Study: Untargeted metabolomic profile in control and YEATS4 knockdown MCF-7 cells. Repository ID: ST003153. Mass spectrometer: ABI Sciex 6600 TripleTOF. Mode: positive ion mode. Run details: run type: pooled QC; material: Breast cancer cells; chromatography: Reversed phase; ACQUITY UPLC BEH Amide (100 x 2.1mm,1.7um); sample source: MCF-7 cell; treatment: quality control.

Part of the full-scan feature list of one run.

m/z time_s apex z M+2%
673.390 397 1.6e3 - -
276.177 397 1.7e4 - -
332.087 397 9.9e3 - -
560.102 397 8.8e3 1 -
98.978 397 6.9e3 - -
210.094 397 6.6e3 1 -
286.151 397 4.9e3 - -
982.440 397 4.6e3 1 -
317.206 397 3.2e3 - -
249.104 397 3.0e3 - -
507.287 397 2.7e3 - -
529.329 397 2.5e3 1 -
669.344 397 2.4e3 1 -
399.161 397 2.4e3 - -
209.110 397 1.9e3 - -
379.142 397 1.8e3 - -
909.481 397 1.6e3 1 -
455.243 397 1.5e3 - -
602.254 398 5.3e3 - -
353.948 398 3.7e3 - -
317.203 398 2.5e3 - -
809.433 398 2.3e3 1 -
433.209 398 2.1e3 - -
404.718 398 1.9e3 2 -
302.146 399 8.3e3 1 -
275.145 399 7.5e3 - -
530.800 399 6.4e3 2 -
274.114 399 5.4e3 - -
486.249 399 3.8e3 - -
503.275 399 2.1e3 - -
1060.599 399 2.1e3 1 28
1001.224 399 2.0e3 - -
324.127 399 1.6e3 - -
272.181 399 1.5e3 - -
205.092 399 1.1e4 - -
666.160 399 7.4e3 1 -
248.169 399 4.1e3 - -
225.215 399 3.9e3 - -
300.167 399 2.9e3 - -
514.282 399 2.1e3 - -
867.323 399 1.7e3 3 -
1003.233 399 1.5e3 - -
244.174 400 4.4e3 - -
187.078 400 2.3e3 - -
62.930 400 2.3e3 - -
432.241 400 1.7e3 - -
375.129 401 7.9e3 - -
458.291 401 7.3e3 - -
331.089 401 4.7e3 - -
328.125 401 4.5e3 - -
250.996 401 3.9e3 - -
583.307 401 1.7e3 - -
474.274 402 1.0e4 1 -
396.156 402 8.2e3 - -
1053.479 402 5.6e3 - -
387.168 402 5.1e3 - -
472.180 402 4.3e3 - -
374.229 402 3.8e3 - -
460.259 402 2.7e3 - -
289.172 402 2.0e3 - -
132.070 402 6.8e3 - -
671.352 402 4.6e3 1 -
246.117 402 4.5e3 - -
307.090 402 4.4e3 - -
495.121 402 3.8e3 - -
304.073 402 3.6e3 - -
740.386 402 3.2e3 1 -
578.326 402 3.0e3 - -
323.114 402 2.4e3 - -
450.201 402 2.2e3 - -
291.074 402 2.1e3 - -
321.099 402 1.7e3 - -
298.108 402 1.7e3 - -
344.079 403 1.6e4 - -
112.054 403 6.2e3 - -
391.198 403 6.1e3 - -
338.076 403 4.4e3 - -
272.098 403 3.6e3 - -
292.116 403 3.1e3 - -
550.150 403 2.0e3 - -
264.115 403 1.7e3 - -
380.126 403 1.7e3 - -
441.190 403 1.6e3 - -
408.121 403 1.6e3 - -
430.247 404 1.6e4 1 -
521.122 404 6.2e3 1 15
452.060 404 5.8e3 - -
410.008 404 4.2e3 - -
556.294 404 3.9e3 2 -
468.114 404 3.1e3 - -
504.044 404 2.4e3 - -
439.233 404 2.0e3 - -
172.972 404 1.9e3 - -
412.007 404 1.6e3 - -
494.113 404 1.6e3 - -
370.066 405 1.3e4 - -
470.162 405 1.0e4 1 -
282.129 405 8.4e3 - -
492.211 405 3.4e3 - -
652.079 405 2.9e3 - -
341.195 405 2.3e3 - -
857.487 405 2.3e3 2 -
425.218 405 2.1e3 - -
717.149 405 1.9e3 - -
695.161 405 8.5e3 1 11
433.222 405 6.9e3 1 -
431.091 405 6.7e3 - -
119.038 405 4.9e3 - -
694.154 405 4.6e3 - -
458.241 405 3.9e3 - -
191.073 405 3.5e3 - -
113.003 405 3.2e3 - -
237.205 405 2.3e3 - -
83.013 405 2.3e3 - -
1038.194 405 1.8e3 - -
363.201 406 1.6e4 1 -
915.207 406 4.3e3 - -
632.103 406 3.5e3 1 -
798.183 406 3.2e3 1 -
266.096 406 2.5e3 - -
329.017 406 1.7e3 - -
811.204 406 1.5e4 1 11
826.074 406 1.5e4 1 -
646.065 406 1.1e4 1 14
109.031 406 7.6e3 - -
98.062 406 7.5e3 - -
1034.120 406 5.1e3 1 -
1029.159 406 4.8e3 1 -
371.160 406 4.5e3 - -
572.091 406 4.2e3 - -
69.036 406 2.1e3 - -
421.081 406 1.8e3 - -
606.250 406 1.5e3 - -
325.056 407 1.2e4 1 -
97.031 407 5.6e3 - -
274.984 407 2.4e3 - -
292.994 407 2.2e3 - -
127.042 408 7.7e3 - -
977.172 408 3.1e3 - -
213.022 408 2.7e3 - -
916.212 408 1.9e3 - -
427.009 408 9.8e3 - -
108.048 408 7.4e3 - -
831.030 408 5.3e3 1 -
610.267 408 3.9e3 1 -
551.170 408 3.5e3 - -
780.135 408 3.2e3 - -
262.115 408 3.0e3 - -
1156.125 408 2.6e3 1 -
491.264 408 2.2e3 - -
150.059 408 2.1e3 - -
379.144 408 1.7e3 - -
339.152 409 3.7e3 - -
752.108 409 3.1e3 - -
652.082 409 2.2e3 - -
825.420 409 1.7e3 - -
1068.168 410 6.8e3 1 14
488.254 410 4.1e3 1 -
80.052 410 2.6e3 - -
655.604 410 2.5e3 - -
251.007 410 2.1e3 - -
577.046 410 2.1e3 - -
80.975 410 5.4e3 - -
444.107 410 3.3e3 - -
747.372 410 3.0e3 - -
668.149 410 2.7e3 - -
1015.197 410 2.6e3 - -
544.256 410 2.0e3 - -
250.102 410 2.0e3 - -
720.337 410 1.8e3 - -
1011.223 411 1.6e4 1 21
234.095 411 1.3e4 1 -
416.241 411 1.0e4 - -
683.118 411 9.0e3 2 -
564.073 411 8.3e3 - -
1014.687 411 6.0e3 - -
662.103 411 5.6e3 - -
675.132 411 5.6e3 2 -
1006.705 411 5.1e3 2 -
858.153 411 4.4e3 - -
181.051 411 3.3e3 - -
844.157 411 2.4e3 - -
874.113 411 2.3e3 - -
622.092 411 2.2e3 - -
768.411 411 2.0e3 1 25
645.832 411 2.0e3 - -
769.630 411 1.8e3 2 -
725.117 411 1.7e3 - -
641.265 411 1.6e3 - -
768.124 412 6.6e3 1 25
580.040 412 6.0e3 1 -
133.064 412 4.8e3 - -
734.332 412 4.7e3 1 -
702.100 412 4.7e3 1 -
836.168 412 3.1e3 1 -
619.284 412 3.1e3 - -
517.282 412 2.8e3 - -
859.013 412 2.2e3 2 -
408.124 412 2.1e3 - -
948.518 412 1.7e3 2 -
